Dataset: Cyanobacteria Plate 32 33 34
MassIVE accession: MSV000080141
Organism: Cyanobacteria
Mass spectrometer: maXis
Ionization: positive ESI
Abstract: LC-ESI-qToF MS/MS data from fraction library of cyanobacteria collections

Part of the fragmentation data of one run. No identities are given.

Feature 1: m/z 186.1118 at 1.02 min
124.9914/42 | 136.9197/34 | 137.9277/19 | 144.9861/26 | 145.9868/31 | 153.9588/62 | 154.9934/100 | 155.9537/26 | 155.9917/60 | 167.9387/25

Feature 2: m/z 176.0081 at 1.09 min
97.9933/17 | 101.0040/10 | 107.0003/34 | 108.9981/7 | 116.0057/100 | 125.0086/28 | 126.0052/10 | 137.0021/40 | 146.0069/91 | 147.0038/17

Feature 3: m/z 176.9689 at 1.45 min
97.9949/32 | 101.0029/33 | 106.9990/37 | 116.0051/100 | 117.0043/16 | 125.0083/32 | 137.0018/21 | 140.0083/17 | 146.0067/28 | 147.0071/24

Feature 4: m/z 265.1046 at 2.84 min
172.1016/7 | 185.1142/100 | 186.1176/27 | 235.0626/7

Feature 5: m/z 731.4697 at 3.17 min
301.1786/10 | 303.1888/11 | 317.2065/11 | 359.2165/9 | 360.2311/8 | 363.1879/8 | 375.2118/10 | 377.2300/100 | 378.2318/22 | 379.2337/13

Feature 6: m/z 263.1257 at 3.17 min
135.0808/33 | 149.0948/37 | 185.1143/100

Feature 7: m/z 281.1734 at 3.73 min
121.0625/60 | 122.0646/13 | 166.0942/18 | 195.1021/13 | 207.0986/100 | 208.1033/19 | 222.1857/10 | 235.1285/10 | 240.1949/22 | 281.1721/66

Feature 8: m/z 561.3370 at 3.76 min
207.0995/12 | 217.0843/14 | 221.1151/9 | 229.0807/68 | 230.0832/14 | 285.1439/20 | 301.1413/11 | 303.1534/100 | 304.1546/16 | 305.1711/13

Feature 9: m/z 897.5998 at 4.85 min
211.0653/37 | 229.0751/80 | 247.0853/69 | 307.1570/31 | 325.1689/82 | 343.1796/64 | 344.1812/25 | 479.2682/24 | 611.3821/100 | 612.3872/40

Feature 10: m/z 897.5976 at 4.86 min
211.0648/46 | 229.0747/82 | 247.0856/88 | 307.1583/31 | 325.1684/81 | 343.1798/78 | 383.1739/25 | 479.2683/23 | 611.3833/100 | 612.3879/31

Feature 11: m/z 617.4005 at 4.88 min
145.0247/11 | 188.0793/5 | 217.0784/15 | 246.1587/28 | 247.1643/5 | 309.2013/17 | 313.1738/21 | 331.1869/100 | 332.1891/15 | 333.2024/61

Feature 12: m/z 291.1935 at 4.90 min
95.0862/7 | 107.0842/5 | 131.0846/6 | 151.1094/5 | 173.1338/5 | 209.1542/4 | 217.1570/7 | 235.1666/5 | 275.2013/12 | 291.1927/100

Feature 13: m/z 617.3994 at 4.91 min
145.0231/12 | 159.0739/11 | 187.0711/9 | 217.0808/11 | 246.1586/30 | 309.2014/19 | 313.1751/12 | 331.1865/100 | 332.1866/20 | 333.2029/55

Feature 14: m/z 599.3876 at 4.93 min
149.0936/15 | 196.1041/8 | 291.1938/25 | 292.1955/6 | 309.2044/100 | 310.2072/83 | 311.2082/15 | 313.1762/42 | 314.1795/6 | 333.2066/8

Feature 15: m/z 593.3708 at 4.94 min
149.0931/15 | 166.0964/5 | 207.0983/14 | 309.2042/100 | 310.2045/17

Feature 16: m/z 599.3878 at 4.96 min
207.0990/76 | 208.1030/51 | 209.1038/10 | 291.1930/60 | 292.1945/19 | 309.2032/97 | 310.2073/100 | 311.2096/25 | 313.1738/39 | 333.2043/15

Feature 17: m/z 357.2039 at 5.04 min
159.0775/22 | 189.0917/12 | 190.0936/16 | 229.1195/80 | 230.1229/11 | 269.1548/12 | 270.1592/100 | 271.1632/22 | 302.1458/11 | 357.2036/44

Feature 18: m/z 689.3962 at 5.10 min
175.0345/9 | 311.1625/59 | 312.1653/11 | 339.1906/11 | 343.1780/10 | 355.1883/9 | 357.2039/100 | 358.2035/24 | 379.1850/35 | 380.1837/8

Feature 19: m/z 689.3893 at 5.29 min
189.0871/10 | 229.1214/9 | 230.1270/9 | 247.1311/8 | 271.1290/47 | 339.1946/32 | 355.1527/8 | 357.2035/100 | 358.2063/27 | 379.1839/7

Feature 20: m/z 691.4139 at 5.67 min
151.0370/34 | 152.0463/5 | 173.0223/11 | 191.0682/14 | 227.0979/5 | 271.1308/8 | 357.2033/100 | 358.2068/23 | 379.1833/16

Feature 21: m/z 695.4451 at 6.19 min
191.0680/54 | 192.0719/8 | 341.2098/13 | 359.2195/100 | 360.2206/25 | 363.1877/7 | 381.2027/19 | 382.2008/7 | 383.2154/11 | 384.2199/6

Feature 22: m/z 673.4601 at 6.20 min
149.0937/9 | 191.0679/69 | 192.0711/12 | 231.0976/7 | 337.2347/38 | 338.2366/8 | 341.2076/18 | 357.1995/6 | 359.2186/100 | 360.2199/28

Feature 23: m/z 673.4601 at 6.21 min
149.0948/7 | 191.0675/77 | 192.0733/9 | 209.1098/5 | 337.2343/34 | 338.2366/10 | 341.2062/12 | 359.2191/100 | 360.2223/18 | 375.1880/6

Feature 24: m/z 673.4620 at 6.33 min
151.0369/12 | 177.1242/24 | 191.0668/7 | 337.2350/100 | 338.2357/18 | 341.2059/16 | 357.2028/6 | 359.2186/93 | 360.2190/22 | 361.2348/11

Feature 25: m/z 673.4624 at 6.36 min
151.0361/31 | 177.1248/13 | 319.2230/3 | 337.2361/53 | 338.2386/9 | 341.2082/5 | 357.2000/5 | 359.2187/100 | 360.2224/19 | 361.2330/12

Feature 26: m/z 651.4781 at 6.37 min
177.1243/13 | 235.1302/4 | 319.2249/5 | 337.2358/100 | 338.2381/21

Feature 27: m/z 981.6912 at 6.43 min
211.0647/30 | 229.0759/65 | 247.0850/65 | 335.1888/53 | 353.1998/100 | 371.2115/60 | 383.1747/35 | 507.3008/33 | 667.4435/71 | 668.4496/23

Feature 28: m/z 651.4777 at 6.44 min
207.1003/86 | 208.1031/8 | 337.2375/100 | 338.2393/25

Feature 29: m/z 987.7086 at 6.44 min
217.0814/21 | 229.0817/47 | 230.0842/6 | 341.2071/26 | 342.2094/8 | 359.2180/100 | 360.2191/21 | 673.4622/46 | 674.4669/15 | 675.4675/5

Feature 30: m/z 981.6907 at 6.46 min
211.0639/42 | 229.0754/74 | 247.0852/75 | 335.1901/52 | 353.2000/100 | 354.2028/44 | 371.2115/42 | 507.3006/58 | 508.3031/29 | 667.4470/50

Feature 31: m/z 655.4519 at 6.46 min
207.0990/93 | 208.1016/38 | 209.1069/9 | 319.2269/12 | 320.2298/7 | 337.2351/100 | 338.2390/80 | 339.2412/19 | 341.2054/17 | 342.2094/6

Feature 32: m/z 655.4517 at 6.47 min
207.0992/100 | 208.1027/37 | 235.1298/7 | 319.2216/31 | 320.2310/12 | 337.2345/66 | 338.2381/75 | 339.2392/18 | 341.2065/31 | 342.2098/13

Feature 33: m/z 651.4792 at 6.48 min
207.0992/60 | 208.1030/9 | 319.2223/5 | 337.2351/100 | 338.2378/17 | 339.2398/5 | 341.2064/4

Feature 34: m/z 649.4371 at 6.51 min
207.0975/46 | 208.1031/4 | 235.1311/8 | 319.2223/6 | 337.1067/11 | 337.2350/100 | 338.2387/12

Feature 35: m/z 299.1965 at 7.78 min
135.1165/11 | 149.1340/4 | 159.0821/5 | 177.1624/5 | 195.1828/5 | 219.2147/5 | 238.2261/7 | 256.2309/7 | 257.2458/5 | 299.1951/100

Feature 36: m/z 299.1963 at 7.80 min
111.0805/7 | 121.0996/7 | 150.1352/9 | 178.1681/6 | 219.2045/5 | 237.2194/11 | 238.2286/6 | 299.1954/100

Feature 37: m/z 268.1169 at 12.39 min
101.0596/27 | 172.0980/56 | 186.1126/100 | 187.1216/6 | 195.1180/11 | 200.1375/7 | 208.0941/14 | 225.1496/6 | 228.1310/5 | 268.1149/47
